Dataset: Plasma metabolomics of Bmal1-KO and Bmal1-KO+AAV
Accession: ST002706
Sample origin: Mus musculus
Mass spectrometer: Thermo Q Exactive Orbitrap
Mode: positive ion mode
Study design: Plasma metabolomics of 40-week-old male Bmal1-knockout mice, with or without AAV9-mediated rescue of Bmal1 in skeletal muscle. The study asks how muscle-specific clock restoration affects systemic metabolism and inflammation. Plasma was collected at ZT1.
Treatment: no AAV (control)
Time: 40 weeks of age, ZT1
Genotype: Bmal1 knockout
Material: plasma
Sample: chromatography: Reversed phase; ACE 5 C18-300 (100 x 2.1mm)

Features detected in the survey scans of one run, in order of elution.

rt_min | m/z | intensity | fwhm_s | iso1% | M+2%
1.91 | 190.143 | 2.2e5 | 3 | 9 | -
1.91 | 167.079 | 1.0e5 | 3 | - | -
1.92 | 113.024 | 1.2e5 | 52 | - | -
1.93 | 109.029 | 1.5e5 | 3 | - | -
1.93 | 134.534 | 1.2e5 | 3 | - | -
1.93 | 84.045 | 5.2e5 | 4 | 5 | -
1.93 | 281.074 | 1.3e5 | 2 | - | -
1.94 | 229.974 | 1.7e5 | 3 | - | -
1.94 | 190.082 | 1.2e5 | 3 | - | -
1.94 | 259.092 | 4.3e5 | 2 | 12 | -
1.94 | 298.077 | 2.7e5 | 3 | - | -
1.94 | 226.128 | 1.4e5 | 3 | - | -
1.94 | 153.054 | 1.0e5 | 43 | - | -
1.94 | 110.060 | 1.0e5 | 3 | - | -
1.94 | 189.086 | 9.3e5 | 1 | - | -
1.94 | 162.112 | 7.6e5 | 1 | - | -
1.94 | 235.092 | 7.3e5 | 1 | 7 | -
1.94 | 131.081 | 1.9e5 | 1 | - | -
1.94 | 187.071 | 1.9e5 | 1 | - | -
1.94 | 159.076 | 1.6e5 | 2 | - | -
1.94 | 119.082 | 1.0e5 | 5 | - | -
1.95 | 315.079 | 3.6e5 | 4 | 11 | -
1.95 | 186.033 | 1.3e5 | 4 | - | -
1.95 | 170.032 | 6.9e5 | 3 | - | -
1.95 | 183.101 | 1.3e5 | 63 | - | -
1.95 | 338.066 | 1.1e5 | 3 | - | -
1.96 | 207.012 | 1.4e5 | 3 | - | -
1.96 | 270.998 | 2.1e5 | 4 | - | -
1.96 | 375.010 | 1.2e5 | 3 | - | -
1.96 | 141.041 | 1.0e5 | 3 | - | -
1.96 | 337.063 | 9.2e5 | 3 | - | -
1.96 | 142.024 | 7.6e5 | 4 | 4 | -
1.96 | 125.986 | 6.3e5 | 53 | - | -
1.96 | 268.959 | 1.5e5 | 4 | - | -
1.96 | 267.951 | 1.5e5 | 4 | - | -
1.96 | 312.110 | 1.4e5 | 4 | - | -
1.97 | 157.083 | 2.1e5 | 44 | - | -
1.97 | 252.987 | 2.0e5 | 4 | - | -
1.97 | 390.981 | 1.4e5 | 3 | - | -
1.97 | 359.045 | 1.1e5 | 3 | - | -
1.97 | 139.075 | 1.9e5 | 5 | - | -
1.99 | 290.134 | 1.7e5 | 3 | 13 | -
2.00 | 150.054 | 7.5e5 | 3 | 10 | -
2.02 | 129.018 | 4.4e5 | 4 | - | -
2.02 | 215.016 | 3.6e5 | 4 | 8 | -
2.02 | 210.060 | 1.1e5 | 4 | - | -
2.02 | 175.023 | 1.2e5 | 4 | - | -
2.02 | 157.013 | 9.9e4 | 4 | - | -
2.02 | 139.002 | 9.4e4 | 3 | - | -
2.03 | 147.029 | 1.9e5 | 4 | - | -
2.03 | 90.055 | 1.4e5 | 6 | - | -
2.04 | 133.069 | 1.2e5 | 4 | - | -
2.05 | 147.076 | 2.6e5 | 3 | - | -
2.05 | 118.123 | 2.3e5 | 10 | - | -
2.05 | 169.058 | 1.5e5 | 3 | - | -
2.05 | 86.060 | 1.4e5 | 5 | - | -
2.06 | 190.118 | 5.7e5 | 3 | 8 | -
2.06 | 175.003 | 2.8e5 | 3 | - | -
2.06 | 105.003 | 1.8e5 | 44 | 13 | -
2.06 | 186.956 | 2.5e5 | 48 | - | -
2.06 | 135.011 | 2.2e5 | 3 | - | -
2.07 | 84.960 | 2.7e5 | 52 | - | -
2.08 | 121.040 | 3.5e5 | 3 | - | -
2.10 | 286.121 | 7.7e5 | 4 | 13 | 4
2.10 | 143.564 | 3.2e5 | 4 | - | -
2.11 | 148.977 | 5.0e5 | 43 | - | -
2.11 | 324.077 | 2.0e5 | 5 | 16 | 12
2.11 | 125.002 | 1.7e5 | 44 | - | -
2.11 | 139.039 | 1.2e5 | 11 | - | -
2.11 | 231.097 | 9.6e4 | 5 | - | -
2.13 | 155.081 | 8.5e5 | 3 | 7 | -
2.13 | 128.070 | 2.7e5 | 4 | 7 | -
2.14 | 197.984 | 3.3e5 | 4 | 7 | 15
2.14 | 115.007 | 1.2e5 | 4 | - | -
2.14 | 191.012 | 9.6e4 | 4 | - | -
2.14 | 121.028 | 9.6e4 | 6 | - | -
2.14 | 109.521 | 3.2e5 | 5 | - | -
2.14 | 147.002 | 2.2e5 | 4 | - | -
2.14 | 131.018 | 1.2e5 | 3 | - | -
2.16 | 257.146 | 1.9e5 | 10 | 10 | -
2.16 | 166.086 | 1.6e5 | 3 | - | -
2.17 | 135.945 | 1.9e5 | 44 | - | -
2.17 | 97.008 | 1.6e5 | 43 | - | -
2.18 | 210.087 | 1.1e5 | 3 | - | -
2.19 | 176.971 | 3.1e5 | 42 | - | -
2.19 | 139.982 | 2.7e5 | 50 | - | -
2.20 | 130.086 | 1.5e5 | 4 | - | -
2.21 | 122.027 | 1.2e5 | 3 | - | -
2.21 | 175.042 | 1.1e5 | 3 | - | -
2.22 | 103.021 | 1.2e5 | 3 | - | -
2.22 | 153.063 | 5.2e5 | 3 | 5 | -
2.22 | 248.063 | 1.1e5 | 3 | - | -
2.22 | 365.142 | 1.0e5 | 3 | - | -
2.23 | 226.082 | 3.1e5 | 3 | - | -
2.23 | 141.071 | 1.0e5 | 9 | - | -
2.23 | 189.006 | 3.1e5 | 6 | - | -
2.23 | 221.981 | 3.0e5 | 4 | - | -
2.23 | 191.040 | 2.4e5 | 3 | - | -
2.23 | 88.076 | 1.4e5 | 65 | - | -
2.23 | 221.023 | 1.1e5 | 2 | - | -
